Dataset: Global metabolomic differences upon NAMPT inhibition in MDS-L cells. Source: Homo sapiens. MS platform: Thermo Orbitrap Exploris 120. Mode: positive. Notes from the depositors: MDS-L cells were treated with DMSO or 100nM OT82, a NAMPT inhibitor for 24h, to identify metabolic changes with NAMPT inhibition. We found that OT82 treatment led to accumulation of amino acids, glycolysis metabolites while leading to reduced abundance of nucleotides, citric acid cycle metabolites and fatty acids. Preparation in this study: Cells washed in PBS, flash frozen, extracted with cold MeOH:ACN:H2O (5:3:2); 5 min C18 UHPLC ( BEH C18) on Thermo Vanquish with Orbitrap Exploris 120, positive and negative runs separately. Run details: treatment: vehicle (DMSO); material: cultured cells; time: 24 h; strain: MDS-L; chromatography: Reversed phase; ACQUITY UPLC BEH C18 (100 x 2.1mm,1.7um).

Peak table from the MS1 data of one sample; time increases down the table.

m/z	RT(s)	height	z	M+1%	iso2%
193.930	237	3.2e5	-	-	-
111.530	237	1.4e5	-	-	-
239.889	237	1.4e5	-	-	-
213.983	237	1.3e5	-	-	-
158.096	237	1.2e5	-	-	-
131.930	237	2.5e5	-	-	-
101.011	237	1.4e5	-	-	-
119.029	238	2.7e5	-	-	-
118.029	238	1.4e5	-	-	-
129.536	238	1.6e5	-	-	-
127.980	238	1.5e5	-	-	-
117.026	238	1.4e5	-	-	-
196.997	238	1.3e5	-	-	-
170.961	238	9.9e4	-	-	-
185.997	238	9.7e4	-	-	-
318.887	238	2.3e5	-	-	-
117.028	238	2.2e5	-	-	-
829.628	238	1.9e5	-	-	-
91.009	238	1.7e5	-	-	-
193.999	238	1.3e5	-	-	-
126.987	238	1.1e5	-	-	-
135.970	238	1.0e5	-	-	-
420.788	238	9.7e4	-	-	-
136.062	238	9.0e4	-	-	-
174.953	238	4.8e5	-	-	-
139.041	238	2.0e5	-	-	-
160.006	238	1.8e5	-	-	-
261.465	238	1.6e5	-	-	-
145.954	238	1.1e5	-	-	-
139.018	238	1.1e5	-	-	-
193.989	238	1.1e5	-	-	-
172.006	239	5.1e5	-	-	-
98.016	239	3.5e5	-	-	-
67.996	239	1.6e5	-	-	-
169.006	239	1.4e5	-	-	-
739.637	239	1.2e5	-	-	-
779.792	239	1.1e5	-	-	-
161.494	239	2.3e5	-	-	-
131.035	239	2.1e5	-	-	-
96.961	239	1.5e5	-	-	-
